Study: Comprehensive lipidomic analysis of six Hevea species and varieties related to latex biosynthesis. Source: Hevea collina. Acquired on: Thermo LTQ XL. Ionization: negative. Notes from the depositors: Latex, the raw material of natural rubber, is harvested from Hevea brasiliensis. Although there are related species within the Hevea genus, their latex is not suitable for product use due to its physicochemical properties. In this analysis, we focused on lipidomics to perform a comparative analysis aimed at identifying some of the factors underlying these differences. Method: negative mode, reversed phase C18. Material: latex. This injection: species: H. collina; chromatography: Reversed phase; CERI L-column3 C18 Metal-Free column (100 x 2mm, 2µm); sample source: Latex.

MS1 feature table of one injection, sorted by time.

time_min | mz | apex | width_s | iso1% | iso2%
10.15 | 1262.6 | 2.0e3 | 9 | - | -
10.18 | 642.1 | 4.1e3 | 12 | - | -
10.20 | 473.3 | 1.6e4 | 9 | - | -
10.25 | 211.0 | 2.5e3 | 25 | - | -
10.34 | 214.9 | 1.3e3 | 15 | - | -
10.45 | 485.3 | 7.9e3 | 17 | - | -
10.46 | 216.5 | 1.3e3 | 23 | - | -
10.53 | 641.1 | 9.8e3 | 129 | - | -
10.59 | 485.3 | 6.8e3 | 19 | - | -
10.61 | 729.2 | 2.9e3 | 36 | - | -
10.74 | 577.2 | 4.0e3 | 82 | - | -
10.87 | 517.1 | 3.0e3 | 49 | - | -
10.93 | 485.3 | 5.4e3 | 11 | - | -
11.02 | 757.2 | 3.4e3 | 96 | - | -
11.10 | 485.3 | 6.1e3 | 15 | - | -
11.25 | 1146.0 | 2.5e3 | 36 | - | -
11.30 | 485.3 | 5.7e3 | 23 | - | -
11.33 | 250.1 | 2.6e3 | 25 | - | -
11.40 | 1262.7 | 2.4e3 | 12 | - | -
11.42 | 250.2 | 2.4e3 | 8 | - | -
11.44 | 994.9 | 2.7e3 | 6 | - | -
11.45 | 713.2 | 1.0e4 | 37 | - | -
11.55 | 249.1 | 1.5e4 | 65 | 12 | -
11.55 | 594.2 | 5.0e3 | 17 | - | -
11.58 | 729.2 | 3.7e3 | 137 | - | -
11.58 | 1106.1 | 3.3e3 | 88 | - | -
11.61 | 502.1 | 4.7e3 | 75 | - | -
11.65 | 577.2 | 3.0e3 | 22 | - | -
11.65 | 250.1 | 2.4e3 | 15 | - | -
11.65 | 517.1 | 2.2e3 | 17 | - | -
11.68 | 1163.1 | 1.9e3 | 14 | - | -
11.68 | 211.1 | 1.6e3 | 8 | - | -
11.75 | 485.3 | 5.5e3 | 10 | - | -
11.75 | 1122.3 | 3.1e3 | 340 | - | -
11.76 | 425.1 | 4.1e3 | 94 | - | -
11.77 | 593.2 | 9.5e3 | 23 | 54 | -
11.93 | 1044.9 | 2.5e3 | 11 | - | -
11.94 | 233.2 | 6.5e3 | 31 | - | -
11.94 | 541.2 | 2.9e3 | 11 | - | -
12.20 | 770.5 | 1.3e4 | 13 | 40 | -
12.23 | 233.2 | 6.0e3 | 17 | - | -
12.27 | 461.4 | 2.7e3 | 24 | - | -
12.30 | 485.3 | 5.4e3 | 21 | - | -
12.35 | 729.4 | 2.3e4 | 14 | - | -
12.35 | 477.2 | 3.1e3 | 33 | - | -
12.35 | 715.2 | 3.0e3 | 40 | - | -
12.38 | 250.2 | 4.0e3 | 13 | - | -
12.38 | 757.2 | 3.9e3 | 67 | - | -
12.38 | 797.4 | 2.2e3 | 16 | - | -
12.50 | 233.1 | 5.2e3 | 17 | - | -
12.53 | 503.1 | 3.0e3 | 33 | - | -
12.56 | 1106.1 | 3.2e3 | 231 | - | -
12.59 | 249.1 | 1.3e4 | 26 | - | -
12.59 | 543.1 | 6.4e3 | 242 | - | -
12.61 | 789.2 | 2.9e3 | 46 | - | -
12.61 | 638.2 | 2.4e3 | 16 | - | -
12.62 | 517.1 | 2.5e3 | 38 | - | -
12.63 | 1262.7 | 2.2e3 | 41 | - | -
12.66 | 485.3 | 3.9e3 | 18 | - | -
12.66 | 250.1 | 2.3e3 | 42 | - | -
12.74 | 641.1 | 7.9e3 | 19 | - | -
12.74 | 685.2 | 3.6e3 | 92 | - | -
12.87 | 423.4 | 2.2e3 | 12 | - | -
12.93 | 789.2 | 3.8e3 | 15 | - | -
12.94 | 1262.7 | 2.6e3 | 13 | - | -
12.96 | 485.3 | 4.2e3 | 11 | - | -
12.96 | 655.4 | 2.1e3 | 15 | - | -
13.11 | 485.3 | 4.4e3 | 22 | - | -
13.16 | 249.1 | 1.5e4 | 45 | 14 | -
13.16 | 714.2 | 1.3e4 | 303 | - | -
13.20 | 669.5 | 7.3e3 | 18 | - | -
13.30 | 670.5 | 3.7e3 | 12 | - | -
13.33 | 1190.6 | 1.9e3 | 23 | - | -
13.36 | 880.4 | 1.6e3 | 11 | - | -
13.38 | 715.2 | 5.2e3 | 33 | - | -
13.39 | 713.2 | 2.4e4 | 100 | - | -
13.42 | 425.1 | 3.8e3 | 48 | - | -
13.42 | 1163.1 | 2.2e3 | 14 | - | -
13.47 | 249.1 | 1.7e4 | 26 | 16 | -
13.47 | 685.2 | 3.8e3 | 35 | - | -
13.47 | 485.3 | 3.2e3 | 7 | - | -
13.59 | 637.1 | 4.7e3 | 26 | - | -
13.59 | 790.2 | 3.2e3 | 23 | - | -
13.62 | 593.2 | 9.4e3 | 226 | - | -
13.62 | 660.4 | 5.8e3 | 16 | - | -
13.68 | 461.4 | 3.1e3 | 28 | - | -
13.68 | 712.2 | 1.5e3 | 13 | - | -
13.70 | 1129.3 | 7.5e3 | 452 | - | -
13.70 | 1163.1 | 2.4e3 | 11 | - | -
13.77 | 1262.7 | 2.4e3 | 9 | - | -
13.81 | 502.1 | 5.6e3 | 174 | - | -
13.83 | 544.1 | 1.8e3 | 25 | - | -
13.92 | 735.2 | 2.5e3 | 23 | - | -
14.04 | 713.2 | 2.5e4 | 546 | - | -
14.04 | 443.2 | 6.8e3 | 10 | - | -
14.04 | 715.2 | 3.1e3 | 42 | - | -
14.07 | 477.2 | 3.7e3 | 93 | - | -
14.08 | 641.1 | 9.0e3 | 439 | - | -
14.10 | 660.4 | 9.7e3 | 12 | - | -
14.19 | 425.1 | 3.9e3 | 100 | - | -
